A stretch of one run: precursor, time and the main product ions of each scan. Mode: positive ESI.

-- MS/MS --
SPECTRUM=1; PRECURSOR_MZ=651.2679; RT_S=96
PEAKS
    105.0333,"7"
    149.0629,"7"
    185.0593,"6"
    279.0914,"6"
    299.1078,"5"
    300.1127,"5"
    313.0482,"5"
    329.1286,"5"
    337.1030,"100"
    338.1062,"23"
    339.1025,"5"
    365.1382,"12"
    366.1599,"5"
    412.1420,"7"
    425.8852,"5"
    460.9071,"5"
    479.0610,"5"
    487.6721,"9"
    493.0786,"6"
    494.6958,"6"
    647.3134,"5"

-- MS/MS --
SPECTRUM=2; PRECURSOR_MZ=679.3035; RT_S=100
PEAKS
    163.0780,"3"
    219.1502,"2"
    229.0669,"2"
    295.0435,"3"
    330.9923,"2"
    331.1805,"3"
    335.2234,"2"
    337.1041,"62"
    338.1089,"16"
    339.0162,"2"
    339.1142,"7"
    365.1359,"100"
    366.1397,"25"
    367.1406,"6"
    368.1431,"4"
    504.1283,"2"
    506.1570,"3"
    512.0876,"3"
    515.9732,"3"
    527.2296,"2"
    542.1801,"2"
    552.1651,"2"
    606.1264,"2"
    621.1972,"3"
    642.0530,"2"
    648.0772,"2"
    661.5440,"3"
    677.3829,"2"

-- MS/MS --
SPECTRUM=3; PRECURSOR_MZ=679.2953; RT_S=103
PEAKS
    281.0945,"5"
    292.0799,"5"
    305.0791,"5"
    318.2264,"5"
    335.1737,"6"
    337.1065,"54"
    338.1095,"13"
    339.1091,"6"
    365.1342,"100"
    366.1378,"16"
    432.1157,"5"
    481.0125,"5"
    507.3029,"5"
    512.0293,"5"
    531.0715,"6"
    593.1762,"5"
    617.6149,"5"
    653.6417,"5"
    676.7675,"6"

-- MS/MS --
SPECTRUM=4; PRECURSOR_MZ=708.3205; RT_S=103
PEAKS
    123.0450,"5"
    181.0781,"7"
    251.0149,"6"
    262.3251,"6"
    292.0867,"6"
    307.0791,"6"
    321.0273,"5"
    327.1334,"5"
    330.0093,"6"
    357.0071,"6"
    365.1356,"100"
    365.2169,"5"
    366.1373,"28"
    367.1420,"11"
    408.0995,"5"
    416.0583,"5"
    430.9056,"6"
    444.9934,"5"
    475.1091,"6"
    547.0847,"6"
    549.3890,"5"
    574.0128,"6"
    580.0878,"5"
    706.2639,"6"

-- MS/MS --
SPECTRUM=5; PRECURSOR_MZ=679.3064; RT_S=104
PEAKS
    139.0398,"6"
    148.0742,"4"
    210.0692,"4"
    215.9217,"5"
    243.0932,"4"
    270.1039,"4"
    279.1977,"4"
    292.1173,"4"
    337.0351,"4"
    337.1041,"69"
    338.1054,"17"
    338.1346,"5"
    339.1188,"6"
    343.1508,"4"
    364.1197,"5"
    365.1346,"100"
    365.8537,"3"
    366.1400,"18"
    367.1418,"4"
    389.0090,"5"
    409.0037,"5"
    459.1545,"4"
    500.1588,"5"
    509.0105,"4"
    545.5093,"5"
    567.4012,"4"
    661.3141,"5"

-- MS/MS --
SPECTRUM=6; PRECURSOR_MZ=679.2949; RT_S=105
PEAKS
    137.0647,"3"
    138.0662,"5"
    181.0192,"5"
    185.0809,"4"
    239.1046,"4"
    249.0469,"5"
    293.1035,"4"
    307.1557,"4"
    337.1031,"66"
    338.1095,"16"
    339.1162,"4"
    357.0672,"4"
    364.7231,"4"
    365.1351,"100"
    366.1421,"21"
    440.1582,"5"
    501.1508,"6"
    515.1697,"4"
    525.6057,"5"
    630.5732,"4"
    642.2244,"5"
    660.0671,"4"

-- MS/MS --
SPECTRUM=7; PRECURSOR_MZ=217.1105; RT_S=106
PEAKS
    99.0419,"9"
    105.0353,"7"
    113.9650,"7"
    116.0503,"8"
    120.0813,"7"
    127.0512,"7"
    128.0625,"14"
    129.0677,"9"
    137.0681,"8"
    143.0744,"14"
    144.0805,"100"
    145.0857,"26"
    153.1024,"7"
    155.0719,"8"
    156.0757,"9"
    160.0203,"9"
    160.9951,"8"
    172.0411,"8"
    173.1120,"8"
    175.9381,"8"
    179.0478,"9"
    182.9987,"8"
    183.1019,"24"
    185.0728,"9"
    188.0705,"7"
    194.9449,"8"
    201.0647,"10"
    202.0838,"9"

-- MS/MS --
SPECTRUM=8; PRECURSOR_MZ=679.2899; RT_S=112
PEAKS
    102.0513,"5"
    110.0723,"5"
    133.0639,"6"
    163.0070,"7"
    169.0578,"5"
    204.9940,"5"
    248.0533,"6"
    330.1105,"8"
    337.1058,"47"
    338.1104,"11"
    365.0081,"5"
    365.1363,"100"
    365.9735,"7"
    366.0762,"9"
    366.1403,"30"
    367.1420,"6"
    386.1440,"6"
    400.0665,"6"
    403.6895,"5"
    474.1217,"5"
    481.0562,"5"
    502.0995,"6"
    518.2567,"5"
    535.1368,"5"
    592.8083,"5"
    662.2349,"5"
    671.7393,"7"
    676.3456,"5"

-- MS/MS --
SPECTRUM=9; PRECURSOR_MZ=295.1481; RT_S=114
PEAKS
    104.0636,"10"
    105.0353,"9"
    113.0605,"8"
    119.0486,"10"
    120.0801,"45"
    123.1199,"8"
    129.1009,"10"
    130.0515,"9"
    136.0762,"72"
    137.0776,"8"
    151.1162,"7"
    156.0658,"7"
    158.9933,"7"
    163.1465,"9"
    166.0855,"100"
    167.0891,"8"
    199.1101,"9"
    212.0593,"10"
    232.0556,"9"
    232.0960,"8"
    236.8809,"11"
    240.1395,"10"
    251.0715,"8"
    257.2502,"8"
    259.0219,"8"
    264.8201,"8"
    275.2813,"10"
    278.1001,"29"

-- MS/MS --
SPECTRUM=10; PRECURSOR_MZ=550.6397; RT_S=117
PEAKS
    139.8756,"30"
    157.0913,"30"
    197.1066,"30"
    202.0805,"31"
    202.1432,"44"
    259.1021,"31"
    288.1720,"31"
    306.1462,"37"
    310.1283,"31"
    337.1054,"37"
    343.1509,"31"
    365.1354,"49"
    395.1961,"31"
    413.1760,"31"
    422.7117,"33"
    457.2139,"31"
    466.2152,"31"
    474.2275,"43"
    485.2253,"50"
    486.5795,"33"
    494.2354,"100"
    525.9797,"38"
    526.9697,"36"
    527.0046,"35"
    527.4957,"32"
    541.2800,"31"
    544.9349,"79"
    548.7509,"31"

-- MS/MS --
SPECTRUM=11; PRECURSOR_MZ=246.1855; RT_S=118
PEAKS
    101.1056,"7"
    109.0669,"9"
    129.1064,"8"
    131.0511,"7"
    133.0433,"7"
    143.0015,"7"
    143.1204,"8"
    144.1058,"14"
    146.0610,"7"
    147.1105,"7"
    151.1187,"7"
    165.1054,"7"
    167.0681,"8"
    176.9391,"8"
    187.0964,"100"
    188.1019,"13"
    191.0438,"7"
    194.1257,"7"
    198.0148,"8"
    198.1307,"10"
    199.1075,"9"
    199.1840,"14"
    200.1834,"7"
    201.1223,"13"
    203.0374,"8"
    221.0458,"13"
    225.1749,"7"
    228.0991,"9"

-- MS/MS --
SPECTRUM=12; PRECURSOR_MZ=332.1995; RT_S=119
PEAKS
    100.8598,"6"
    101.0596,"6"
    103.0540,"8"
    105.0356,"10"
    106.0321,"6"
    120.0819,"11"
    126.0604,"7"
    128.0685,"6"
    129.1033,"16"
    137.0604,"17"
    138.0593,"11"
    149.0602,"100"
    150.0648,"14"
    157.1088,"8"
    167.0711,"27"
    168.0692,"9"
    197.1010,"7"
    240.0526,"6"
    271.0492,"8"
    302.1933,"7"
    308.1847,"7"
    309.1208,"7"
    313.0905,"7"
    315.1222,"17"
    316.1276,"8"
    317.1691,"6"
    326.1768,"7"
    328.8583,"7"

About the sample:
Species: Homo sapiens
Mass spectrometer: maXis
Material: skin swab
Title: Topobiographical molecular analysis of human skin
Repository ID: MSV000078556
